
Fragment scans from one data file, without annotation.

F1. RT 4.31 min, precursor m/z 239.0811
strong (>30%): 179.0602
medium (5-30%): 181.0758 197.0708 207.0549 225.0657

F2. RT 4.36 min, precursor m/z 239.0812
strong (>30%): 179.0601
medium (5-30%): 181.0758 197.0708 207.0549 225.0657

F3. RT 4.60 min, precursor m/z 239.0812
strong (>30%): 179.0601
medium (5-30%): 181.0759 197.0706 207.0547 225.0656

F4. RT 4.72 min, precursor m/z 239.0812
strong (>30%): 179.0601
medium (5-30%): 181.0757 197.0703 207.0550 225.0657
weak (<5%): 220.1246

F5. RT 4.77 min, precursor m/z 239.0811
strong (>30%): 179.0601
medium (5-30%): 181.0757 197.0703 207.0550 225.0656

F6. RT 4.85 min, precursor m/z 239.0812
strong (>30%): 179.0602 181.0756
medium (5-30%): 197.0707 207.0555 225.0658
weak (<5%): 220.1255

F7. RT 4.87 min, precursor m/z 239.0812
strong (>30%): 207.0551 225.0656 239.0813
weak (<5%): 198.1842

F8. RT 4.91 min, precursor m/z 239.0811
strong (>30%): 207.0548 225.0656 239.0811
medium (5-30%): 218.5087
weak (<5%): 51.4442 52.0941 74.2839 77.3484 80.1497 158.3994

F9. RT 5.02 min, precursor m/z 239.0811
strong (>30%): 179.0602 181.0757
medium (5-30%): 197.0708 207.0548 225.0653
weak (<5%): 196.1756 202.9883 220.1389

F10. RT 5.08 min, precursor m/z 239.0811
strong (>30%): 179.0602 181.0755
medium (5-30%): 197.0709 207.0555 225.0655
weak (<5%): 73.9621 137.9175 220.1264

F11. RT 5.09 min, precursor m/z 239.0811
strong (>30%): 207.0552 225.0654 239.0811
weak (<5%): 198.1854

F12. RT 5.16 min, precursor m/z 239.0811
strong (>30%): 179.0602 181.0756
medium (5-30%): 197.0709 207.0548 225.0649

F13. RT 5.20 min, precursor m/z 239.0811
strong (>30%): 179.0602
medium (5-30%): 181.0759 197.0703 207.0546 220.1281 225.0656
weak (<5%): 120.0675 199.8126

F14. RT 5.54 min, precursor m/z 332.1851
strong (>30%): 332.1852
medium (5-30%): 182.0446 304.1903
weak (<5%): 79.0541 81.0701 83.0422 83.0486 93.0699 107.0854 112.0393 135.1166 140.0341 149.1325 154.0496 164.0342 180.0652 182.0797 184.0598 198.0762 210.0759 224.0911 264.1224 277.1307 278.1377 286.1784 289.1430 314.1747

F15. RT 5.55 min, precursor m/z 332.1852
strong (>30%): 182.0446 210.0759 304.1902 332.1852
medium (5-30%): 67.0543 79.0542 81.0699 93.0699 107.0855 112.0392 135.1166 140.0341 149.1324 152.0704 154.0497 164.0337 180.0653 182.0810 192.0653 223.0837 264.1226 277.1307 314.1747
weak (<5%): 69.0700 86.0602 95.0855 109.1013 126.0547 136.0392 156.0654 159.1167 184.0601 198.0759 236.0918 263.1165 278.1373

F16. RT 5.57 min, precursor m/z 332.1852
strong (>30%): 67.0543 79.0542 81.0699 93.0699 107.0854 112.0393 140.0341
medium (5-30%): 53.0390 55.0182 55.0544 69.0700 80.0495 81.0334 86.0602 91.0543 95.0488 95.0857 105.0449 105.0700 108.0442 122.0605 136.0394 140.0709 148.0759 150.0549 152.0702 154.0498 162.0551 164.0704 174.0547 182.0453 182.0811 192.0652 195.0887 210.0765 223.0836

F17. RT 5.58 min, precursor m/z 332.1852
strong (>30%): 332.1852
medium (5-30%): 182.0447 304.1903
weak (<5%): 81.0695 83.0425 93.0696 107.0852 112.0390 135.1166 140.0340 149.1323 154.0501 198.0757 210.0752 264.1237 277.1302 278.1380 289.1421 314.1751

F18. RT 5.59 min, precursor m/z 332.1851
strong (>30%): 182.0447 210.0759 304.1906 332.1853
medium (5-30%): 67.0540 69.0697 79.0541 81.0697 93.0699 107.0854 112.0391 135.1169 140.0342 149.1324 154.0495 164.0337 182.0808 264.1223 277.1313 314.1748
weak (<5%): 95.0852 109.1012 121.1011 126.0544 136.0381 152.0704 159.1167 170.0808 180.0646 192.0650 198.0766 223.0834 224.0915 234.0764 262.1788 317.0591

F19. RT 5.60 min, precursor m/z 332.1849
strong (>30%): 67.0543 79.0542 81.0699 91.0543 93.0700 107.0856 112.0391 140.0340 210.0758
medium (5-30%): 53.0389 55.0544 69.0332 69.0698 80.0494 81.0332 95.0491 95.0852 105.0698 108.0444 109.0284 124.0750 136.0392 138.0542 140.0705 150.0558 152.0702 154.0494 156.0646 164.0341 164.0696 182.0435 182.0813 192.0649 195.0879 220.1355 223.0838

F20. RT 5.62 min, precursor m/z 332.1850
strong (>30%): 67.0542 79.0542 81.0700 93.0699 105.0699 107.0854 112.0392 140.0340 210.0761
medium (5-30%): 55.0547 69.0700 81.0334 91.0540 95.0492 95.0854 101.8939 108.0444 109.0640 111.1521 136.0391 138.0550 152.0710 154.0495 164.0707 182.0813 192.0648 220.1282 225.1223

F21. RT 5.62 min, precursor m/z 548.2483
strong (>30%): 337.1066 341.1015 352.1300 383.1484
medium (5-30%): 85.0648 309.1124 315.0860 326.1146 327.1225 328.0939 329.1011 338.1147 342.1090 351.1216 353.1390 355.1546 357.1329 359.1125 368.1257 371.1490 401.1595
weak (<5%): 113.0592 294.0893 311.0901 313.1063 320.1035 321.1115 322.1204 325.1058 325.1426 329.1394 343.1177 369.1339 507.1999

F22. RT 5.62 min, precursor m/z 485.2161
strong (>30%): 357.1340 399.1446
medium (5-30%): 69.0699 85.0648 184.1118 198.1274 244.0714 326.1143 337.1067 341.1014 352.1301 353.1395 369.1343 381.1341 401.1588
weak (<5%): 130.0649 196.1111 282.1229 327.1229 328.0932 339.1233 351.1204 383.1487 411.1434 425.1971

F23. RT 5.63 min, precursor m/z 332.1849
strong (>30%): 332.1852
medium (5-30%): 182.0447 304.1903
weak (<5%): 83.0474 129.0927 135.1163 149.1322 154.0486 167.8237 183.9766 210.0750 220.1326 264.1239 277.1309 298.1845 314.1751

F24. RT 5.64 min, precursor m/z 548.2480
strong (>30%): 85.0648 337.1067 341.1014 352.1300 383.1482 507.1990
medium (5-30%): 266.0531 307.1413 309.1113 322.1189 326.1140 327.1230 328.0938 329.1010 338.1146 342.1095 351.1217 353.1391 355.1528 357.1324 359.1118 368.1260 371.1501 401.1594
weak (<5%): 215.1054 294.0894 313.1075 315.0865 321.1120 325.1057 325.1444 329.1392

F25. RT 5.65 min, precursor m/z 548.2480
strong (>30%): 326.1142 337.1065 341.1013
medium (5-30%): 85.0648 215.2119 266.0530 295.0952 296.0677 304.2523 307.0969 307.1392 311.0926 313.1067 322.1194 327.1215 328.0940 329.1012 352.1295 353.1404 357.1326
weak (<5%): 270.0864 285.0757 286.0822 297.1115 299.0910 309.1128 312.0993 321.1120 338.1134 340.1346 342.1105 353.0955 359.1137 368.1284 383.1433 507.1954

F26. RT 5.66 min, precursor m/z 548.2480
strong (>30%): 215.2172 279.1014 307.0966 311.0927 337.1082
medium (5-30%): 55.0547 85.0649 97.9896 227.0695 239.0693 253.0833 255.0641 265.0864 267.0639 279.0676 280.0727 281.0787 283.0601 283.0962 285.0753 291.0657 295.0610 295.0935 296.0652 297.0769 298.0843 306.0869 309.0736 313.0699 321.0712 322.0836

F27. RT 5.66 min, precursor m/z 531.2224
strong (>30%): 51.0644 220.1544 307.0956 337.1043 431.3729 481.8334

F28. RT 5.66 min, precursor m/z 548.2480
strong (>30%): 337.1068 341.1015 352.1299 507.1994
medium (5-30%): 85.0647 215.2235 266.0533 307.1407 326.1143 327.1230 328.0942 338.1138 351.1232 353.1384 357.1324 359.1104 371.1471 383.1485 401.1586
weak (<5%): 322.1214 325.1052 325.1426 329.1005 343.1185 355.1547 368.1254 369.1328 507.2852

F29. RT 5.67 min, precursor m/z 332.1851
strong (>30%): 67.0545 81.0699 93.0699 140.0341 210.0769
medium (5-30%): 55.0544 69.0696 79.0542 97.0641 98.0115 105.0702 107.0856 112.0396 147.0770 154.0488 182.0446 201.1497 220.1427

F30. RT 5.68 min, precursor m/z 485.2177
strong (>30%): 357.1340 399.1445
medium (5-30%): 69.0699 184.1118 198.1274 244.0714 353.1393 369.1341 381.1339
weak (<5%): 130.0648 282.1234 411.1447 425.1964

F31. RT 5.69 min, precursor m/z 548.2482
strong (>30%): 279.1006 285.0756 307.0963 311.0905 322.0830 337.1067
medium (5-30%): 59.0628 85.0647 89.8717 162.9227 179.8791 220.1553 236.0857 254.8486 255.0639 263.0681 265.0853 267.0656 268.0713 269.0789 270.0526 277.0875 281.0818 283.0600 297.0744 313.0703 445.9284

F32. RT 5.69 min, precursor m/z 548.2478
strong (>30%): 337.1051 341.1018 352.1299 507.1995
medium (5-30%): 85.0647 216.8803 266.0529 307.1412 326.1141 353.1372 357.1315 359.1115 383.1473 401.1598
weak (<5%): 116.0853 154.8525 216.9024 273.1672 308.1025 313.1095 322.1205 325.1455 327.1226 328.0931 329.0989 338.1142 371.1476 435.1804

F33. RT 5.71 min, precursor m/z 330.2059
strong (>30%): 93.0696 95.0852 182.0446 190.1226 217.1581
medium (5-30%): 102.8781 103.0619 107.0853 133.1003 147.1710 149.0951 150.0909 163.1116 220.1481 304.1917

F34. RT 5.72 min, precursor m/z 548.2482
strong (>30%): 220.1571 279.1008 307.0954 311.0923 337.1064
medium (5-30%): 255.0656 258.7437 437.3799

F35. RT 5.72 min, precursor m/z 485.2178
strong (>30%): 357.1341 399.1446
medium (5-30%): 69.0699 147.1167 184.1118 198.1280 244.0712 353.1395 369.1338 381.1342 453.2272
weak (<5%): 105.0697 130.0651 196.1121 261.1121 282.1228 425.1940

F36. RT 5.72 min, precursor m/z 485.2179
strong (>30%): 357.1342
medium (5-30%): 69.0699 105.0698 130.0652 147.1166 198.1277 244.0717 339.1237 353.1392 369.1342
weak (<5%): 91.0544 119.0854 184.1115 215.1362 229.0845 312.1127 313.1086 329.1396 399.1416

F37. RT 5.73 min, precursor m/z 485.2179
strong (>30%): 69.0700 120.0446 130.0651 312.1127 313.1080
medium (5-30%): 67.0543 79.0545 81.0698 91.0543 105.0699 119.0853 145.0394 147.0555 163.0507 168.0808 169.0889 171.0555 173.0712 183.0912 198.0658 198.1282 212.0813 220.1676 244.0707 286.0974 301.1104 324.1010 329.1394 339.1246 342.1097 357.1340
weak (<5%): 155.0731 184.1114 200.0824 240.0772 314.1147

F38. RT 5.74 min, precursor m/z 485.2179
strong (>30%): 357.1340 399.1448
medium (5-30%): 69.0699 147.1165 184.1121 198.1276 244.0710 353.1400 369.1347 381.1350
weak (<5%): 105.0696 130.0650 282.1227 425.1954 453.2243 467.2045

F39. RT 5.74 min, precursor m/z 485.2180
strong (>30%): 357.1342
medium (5-30%): 69.0699 105.0698 130.0650 147.1172 184.1111 198.1271 244.0716 339.1252 353.1402 369.1338
weak (<5%): 312.1118 313.1077 329.1404 399.1436

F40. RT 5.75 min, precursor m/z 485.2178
strong (>30%): 357.1341 399.1442
medium (5-30%): 69.0699 198.1269 244.0718 353.1390 369.1358 381.1349 425.1957
weak (<5%): 147.1161 184.1114 282.1228 357.1854
